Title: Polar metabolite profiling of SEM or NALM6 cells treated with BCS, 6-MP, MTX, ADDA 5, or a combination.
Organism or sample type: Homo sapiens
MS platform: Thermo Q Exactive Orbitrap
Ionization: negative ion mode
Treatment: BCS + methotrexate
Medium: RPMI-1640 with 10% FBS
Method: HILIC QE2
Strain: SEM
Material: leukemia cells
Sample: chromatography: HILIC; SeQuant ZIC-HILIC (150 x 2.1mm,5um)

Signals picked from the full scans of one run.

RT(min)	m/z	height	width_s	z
9.65	147.045	5.6e5	12	-
9.65	154.016	5.0e5	34	-
9.65	405.068	4.9e5	17	-
9.65	374.085	4.7e5	32	1
9.65	317.033	3.4e5	13	-
9.65	398.003	3.2e5	15	-
9.65	390.049	3.1e5	16	-
9.65	275.013	2.6e5	9	-
9.65	361.101	2.6e5	12	-
9.65	86.025	2.5e5	22	-
9.65	251.041	2.3e5	15	-
9.65	505.144	2.3e5	11	-
9.65	108.043	2.2e5	10	-
9.65	165.068	2.2e5	42	-
9.65	293.176	2.1e5	6	-
9.65	568.130	2.0e5	13	-
9.65	893.226	1.8e5	9	-
9.65	333.047	1.8e5	10	-
9.65	112.014	1.8e5	16	-
9.65	186.042	1.8e5	6	-
9.65	232.083	1.6e5	7	-
9.65	301.057	1.6e5	6	-
9.65	309.046	1.6e5	10	-
9.65	273.092	1.6e5	19	-
9.65	142.016	1.6e5	28	-
9.65	259.978	1.6e5	4	-
9.65	183.014	1.6e5	6	-
9.67	104.036	9.9e5	12	-
9.67	168.029	9.3e5	12	-
9.67	329.112	6.9e5	8	1
9.67	589.027	4.4e5	13	1
9.67	315.081	4.4e5	8	-
9.67	535.027	4.2e5	18	-
9.67	390.037	3.9e5	12	-
9.67	353.009	3.6e5	12	-
9.67	208.047	3.2e5	12	-
9.67	332.063	3.1e5	15	-
9.67	230.079	2.0e5	7	-
9.69	580.066	3.7e5	9	-
9.70	396.999	2.0e6	14	-
9.70	214.049	1.2e6	12	-
9.70	262.018	5.4e5	12	1
9.70	146.000	5.0e5	12	-
9.70	183.063	3.8e5	18	-
9.70	717.192	1.8e5	6	-
9.70	115.078	1.7e5	15	-
9.70	909.221	1.5e5	6	-
9.72	78.959	1.6e6	20	-
9.72	168.044	1.6e6	16	-
9.72	71.014	9.5e5	7	-
9.72	283.264	8.4e5	147	-
9.72	122.987	6.9e5	16	-
9.72	152.013	3.8e5	12	-
9.72	383.047	3.6e5	16	-
9.72	218.036	3.5e5	15	-
9.72	95.962	3.3e5	16	-
9.72	160.026	3.0e5	26	-
9.72	118.016	2.5e5	19	-
9.72	280.036	1.9e5	10	-
9.72	256.237	1.9e5	30	-
9.72	163.075	1.6e5	19	-
9.72	154.052	1.5e5	10	-
9.74	169.993	1.3e6	26	-
9.74	134.049	4.6e5	22	-
9.74	337.042	2.7e5	18	-
9.74	367.071	1.9e5	15	-
9.74	265.020	1.5e5	10	-
9.77	294.083	1.0e6	16	1
9.77	219.176	3.5e5	538	-
9.77	324.066	3.4e5	25	1
9.77	143.109	3.4e5	18	-
9.77	216.052	3.0e5	15	-
9.77	218.068	2.7e5	12	-
9.77	284.268	1.9e5	8	-
9.77	146.095	1.6e5	7	-
9.77	510.113	1.6e5	14	-
9.77	156.032	1.5e5	9	-
9.79	124.000	1.3e6	15	-
9.79	130.052	3.7e5	12	-
9.79	98.025	2.8e5	94	-
9.79	190.073	2.5e5	18	-
9.79	248.969	2.3e5	16	-
9.79	172.026	1.7e5	19	-
9.79	186.042	1.7e5	6	-
9.82	75.009	1.4e6	23	-
9.82	71.014	7.6e5	17	-
9.82	163.053	3.3e5	18	-
9.82	363.057	2.2e5	13	-
9.82	88.040	1.9e5	18	-
9.82	139.005	1.8e5	10	-
9.84	339.960	2.3e6	17	1
9.84	137.042	1.7e6	10	-
9.84	181.063	8.3e5	16	-
9.84	123.058	7.0e5	16	-
9.84	174.965	6.2e5	9	-
9.84	225.052	5.0e5	13	-
9.84	126.021	4.6e5	38	-
9.84	259.985	2.8e5	3	-
9.84	211.073	2.7e5	18	-
9.84	349.042	2.5e5	31	-
9.84	318.047	2.1e5	42	-
9.84	529.084	1.7e5	10	-
9.86	686.125	9.6e5	12	1
9.86	300.049	2.7e5	13	-
9.87	327.047	1.4e6	15	1
9.87	118.052	1.0e6	12	-
9.87	335.063	7.8e5	17	1
9.87	150.045	6.7e5	13	-
9.87	251.024	5.0e5	13	-
9.87	525.037	3.3e5	13	-
9.87	140.967	2.4e5	19	-
9.87	185.113	2.2e5	37	-
9.87	154.996	2.1e5	7	-
9.87	153.947	1.7e5	12	-
9.89	197.058	4.7e5	15	-
9.89	558.066	4.3e5	11	1
9.89	508.053	3.9e5	12	1
9.89	151.995	2.6e5	26	-
9.89	144.032	2.6e5	34	-
9.89	102.020	2.3e5	25	-
9.89	160.009	1.9e5	13	-
9.89	352.089	1.7e5	13	-
9.91	286.050	3.4e5	11	-
9.92	175.088	5.2e5	15	-
9.92	179.047	4.3e5	17	-
9.92	108.005	3.6e5	20	-
9.92	226.084	3.4e5	13	-
9.92	321.066	3.3e5	41	-
9.92	153.068	3.1e5	16	-
9.92	154.997	2.4e5	7	-
9.92	260.071	2.4e5	9	-
9.92	153.032	2.2e5	22	-
9.92	93.035	1.7e5	18	-
9.94	259.057	6.4e5	12	-
9.94	199.026	5.5e5	23	-
9.94	114.021	4.6e5	19	-
9.94	352.998	4.0e5	8	-
9.94	273.073	2.9e5	22	-
9.94	569.013	2.7e5	7	1
9.94	354.073	2.3e5	9	-
9.94	109.042	2.2e5	39	-
9.94	198.986	2.0e5	19	-
9.94	127.053	1.9e5	7	-
9.94	214.073	1.8e5	23	-
9.94	538.082	1.7e5	8	-
9.94	203.051	1.6e5	7	-
9.96	614.146	1.7e5	22	-
9.96	124.000	2.1e6	18	1
9.96	675.072	1.5e6	9	1
9.96	247.094	1.2e6	15	1
9.96	175.019	5.9e5	7	-
9.96	154.052	4.2e5	18	-
9.96	174.963	3.0e5	6	-
9.96	292.087	2.6e5	10	-
9.96	433.084	2.2e5	18	-
9.96	979.134	2.2e5	12	-
9.96	354.994	2.0e5	11	-
9.96	678.076	2.0e5	7	-
9.96	169.063	1.7e5	15	-
9.98	343.021	1.6e6	10	1
9.98	309.047	1.6e5	15	-
9.98	463.097	1.5e5	10	-
9.99	413.067	1.2e6	25	-
9.99	151.053	6.6e5	26	-
9.99	566.980	6.1e5	5	1
9.99	112.990	3.8e5	54	-
9.99	307.989	3.3e5	7	-
9.99	499.061	3.2e5	9	1
9.99	119.000	2.4e5	12	-
9.99	341.045	2.3e5	15	-
9.99	396.971	2.2e5	7	-
9.99	229.987	2.1e5	6	-
9.99	276.987	1.8e5	6	-
9.99	603.091	1.5e5	12	-
10.01	246.062	2.2e5	22	-
10.01	89.024	2.3e6	18	-
10.01	291.084	1.8e6	13	-
10.01	189.053	8.5e5	37	-
10.01	193.063	6.2e5	15	-
10.01	124.042	4.1e5	23	-
10.01	76.012	3.8e5	12	-
10.01	196.062	3.5e5	19	-
10.01	172.063	2.7e5	19	-
10.01	212.057	2.6e5	23	-
10.01	152.037	2.2e5	59	-
10.01	336.070	1.6e5	6	-
10.01	181.015	1.5e5	13	-
10.03	319.031	6.3e5	13	-
10.04	275.041	1.5e6	21	1
10.04	432.081	1.4e6	18	-
10.04	136.042	4.1e5	26	-
10.04	263.041	2.9e5	33	-
10.04	155.036	2.7e5	20	-
10.04	165.021	2.5e5	129	-
10.04	142.052	2.4e5	18	-
10.04	433.072	2.4e5	19	-
10.04	232.047	2.3e5	15	-
10.04	213.002	2.3e5	12	-
10.04	290.100	2.1e5	25	-
10.04	446.034	1.8e5	13	-
10.04	385.016	1.7e5	11	-
10.06	274.057	1.1e6	25	1
10.06	381.045	9.2e5	19	-
10.06	248.078	5.7e5	13	-
10.06	199.992	2.9e5	26	-
10.06	137.026	1.8e5	20	-
10.08	336.105	6.0e5	16	1
10.08	458.040	3.5e5	20	-
10.09	365.084	1.1e6	14	1
10.09	80.965	7.3e5	61	-
10.09	121.031	4.3e5	506	-
10.09	447.090	4.0e5	27	1
10.09	337.056	3.6e5	11	-
10.09	218.031	3.4e5	47	-
10.09	289.020	3.3e5	16	1
10.09	166.062	1.8e5	18	-
10.09	171.140	1.7e5	18	-
10.10	346.056	4.5e5	14	-
10.11	271.105	4.1e5	10	-
10.11	160.042	2.4e5	22	-
10.11	364.070	2.3e5	22	-
10.11	369.004	1.9e5	11	-
10.11	219.052	1.8e5	15	-
10.11	189.042	1.5e5	9	-
10.11	259.023	1.5e5	8	-
10.13	117.021	2.2e6	7	-
10.13	382.080	3.2e5	16	-
10.13	414.070	2.4e5	23	-
10.13	122.992	2.0e5	45	-
10.16	71.014	1.9e6	7	-
10.16	147.024	3.8e5	12	-
10.16	313.045	3.7e5	13	-
10.16	191.011	3.4e5	9	-
10.16	381.543	3.1e5	6	-
10.16	267.072	3.0e5	17	-
10.16	129.015	2.9e5	4	-
10.16	186.954	2.5e5	19	-
10.16	447.992	1.9e5	12	1
10.16	311.062	1.9e5	15	-
10.16	228.052	1.7e5	15	-
10.16	95.980	1.6e5	51	-
10.16	175.088	1.6e5	19	-
10.18	323.029	2.8e5	13	-
10.18	302.534	1.2e6	13	-
10.18	165.061	9.0e5	22	-
10.18	339.057	8.0e5	19	1
10.18	457.057	6.9e5	24	-
10.18	386.066	3.6e5	20	-
10.18	481.040	3.6e5	13	-
10.18	128.000	3.5e5	41	-
10.18	243.026	2.9e5	15	-
10.18	264.073	1.9e5	21	-
10.20	318.095	8.9e5	13	-
10.21	566.115	2.1e5	19	-
10.21	246.110	2.0e5	12	-
10.21	429.079	1.8e5	13	-
10.23	258.039	3.2e5	10	-
10.23	510.122	2.5e5	10	1
10.23	528.132	1.7e5	13	-
10.23	115.078	1.6e5	28	-
10.26	89.024	2.1e6	19	-
10.26	443.014	9.2e5	18	-
10.26	147.025	6.9e5	9	-
10.26	147.036	5.8e5	23	-
10.26	73.029	5.6e5	23	-
10.26	365.054	5.5e5	16	1
10.26	613.143	4.7e5	11	-
10.26	146.984	4.2e5	19	-
10.26	128.982	3.5e5	19	-
10.26	87.006	3.2e5	19	-
10.26	86.987	2.4e5	19	-
10.26	81.046	2.2e5	38	-
10.26	167.046	1.8e5	18	-
10.26	481.541	1.7e5	14	-
10.26	199.992	1.5e5	7	-
10.26	147.041	1.5e5	13	-
10.26	346.046	1.5e5	15	-
10.28	361.018	7.2e5	11	1
10.28	299.039	1.8e5	16	-
10.28	512.090	6.3e5	16	1
10.28	152.982	4.6e5	25	-
10.28	281.028	4.4e5	16	1
10.28	465.089	4.2e5	27	-
10.28	91.022	3.6e5	456	-
10.28	168.992	3.5e5	12	-
10.28	375.069	2.8e5	12	-
10.30	183.972	1.6e6	19	-
10.30	341.073	1.2e6	20	1
10.30	392.037	1.2e6	18	-
10.30	89.013	2.7e5	18	-
10.30	385.052	2.6e5	13	-
10.30	118.024	2.1e5	18	-
10.30	175.035	1.7e5	7	-
10.30	201.053	1.5e5	7	-
10.33	425.004	1.1e6	18	1
10.33	227.962	8.8e5	25	1
10.33	429.059	5.8e5	13	-
10.33	423.040	4.6e5	19	-
10.33	208.047	4.0e5	23	-
10.33	343.029	3.5e5	16	1
10.33	599.021	3.3e5	13	-
10.33	86.001	2.5e5	20	-
10.33	444.017	1.7e5	15	-
10.33	405.068	1.5e5	4	-
10.35	320.063	2.2e6	58	-
10.35	338.073	4.5e5	4	-
10.35	530.100	3.6e5	16	-
10.35	601.071	2.6e5	7	-
10.35	258.062	2.6e5	13	-
10.35	449.106	2.4e5	19	1
10.35	583.061	1.5e5	4	-
10.35	131.000	1.1e6	20	-
10.35	149.035	9.7e5	20	-
10.35	147.025	6.7e5	16	-
10.35	428.950	4.9e5	19	-
10.35	129.016	4.9e5	16	-
10.35	303.036	4.6e5	16	-
10.35	617.033	3.5e5	13	-
10.35	405.029	3.2e5	18	-
10.35	361.041	2.8e5	18	-
10.35	377.034	2.7e5	4	-
10.35	317.063	2.7e5	16	-
10.35	558.097	2.6e5	10	-
10.35	303.084	2.3e5	15	-
10.35	584.125	2.3e5	19	-
10.35	216.020	1.9e5	15	-
10.35	635.043	1.9e5	12	-
10.35	461.025	1.9e5	13	-
10.35	253.050	1.8e5	9	-
10.35	250.093	1.7e5	4	-
10.35	174.014	1.6e5	13	-
10.35	153.021	1.6e5	13	-
10.37	502.981	2.2e5	13	-
10.37	520.991	2.0e5	15	1
10.38	257.981	1.8e6	3	1
10.38	131.025	6.5e5	18	-
10.38	217.036	6.0e5	43	-
10.38	217.017	5.5e5	19	-
10.38	155.001	4.4e5	7	-
10.38	216.052	3.8e5	21	-
10.38	441.050	3.7e5	16	-
10.38	163.053	3.4e5	15	-
10.38	341.975	3.2e5	15	-
10.38	393.037	2.8e5	15	-
10.38	327.047	2.6e5	12	-
10.38	191.009	2.3e5	7	-
10.38	586.993	2.2e5	3	-
10.38	129.031	1.7e5	7	-
10.38	519.075	1.6e5	11	-
10.40	359.074	1.7e5	18	-
10.40	539.068	1.6e5	13	-
10.40	193.063	3.4e5	13	-
10.40	755.080	2.4e5	15	-
10.40	187.026	2.4e5	44	-
10.40	251.018	2.2e5	16	-
10.40	292.087	2.1e5	17	-
10.40	100.988	1.7e5	20	-
10.40	142.016	1.5e5	41	-
10.42	557.113	2.5e5	12	-
10.43	366.068	1.3e6	28	1
10.43	347.042	7.9e5	23	-
10.43	351.094	3.2e5	52	-
10.43	155.001	2.7e5	7	-
10.43	255.063	2.6e5	10	-
10.43	504.009	2.4e5	11	1
10.43	204.052	2.0e5	32	-
10.43	114.021	1.9e5	34	-
10.43	231.028	1.7e5	8	-
10.43	225.052	1.7e5	9	-
10.43	263.017	1.7e5	18	-
10.45	440.999	6.4e5	12	1
10.45	417.053	6.3e5	8	-
10.45	289.068	3.6e5	12	-
10.45	181.063	3.4e5	15	-
10.45	129.026	3.1e5	9	-
10.45	179.047	2.7e5	16	-
10.45	234.062	2.6e5	31	-
10.45	615.017	1.7e5	7	1
10.48	406.032	1.9e6	13	-
10.48	294.083	1.7e6	29	1
10.48	368.009	8.4e5	15	1
10.48	151.053	5.8e5	22	-
10.48	276.073	4.7e5	16	-
10.48	382.063	4.5e5	3	-
10.48	119.000	4.0e5	9	-
10.48	421.024	2.5e5	11	-
10.48	193.036	1.7e5	25	-
10.48	138.987	1.5e5	6	-
10.50	424.042	2.0e6	12	-
10.50	228.997	8.7e5	15	-
10.50	399.042	7.6e5	12	-
10.50	140.037	4.7e5	18	-
10.50	189.022	3.8e5	13	-
10.50	233.012	3.4e5	14	-
10.50	229.083	2.7e5	18	-
10.50	422.990	2.7e5	13	1
10.50	165.068	2.2e5	31	-
10.52	437.019	1.3e6	11	1
10.52	170.047	7.9e5	19	-
10.52	72.993	5.4e5	16	-
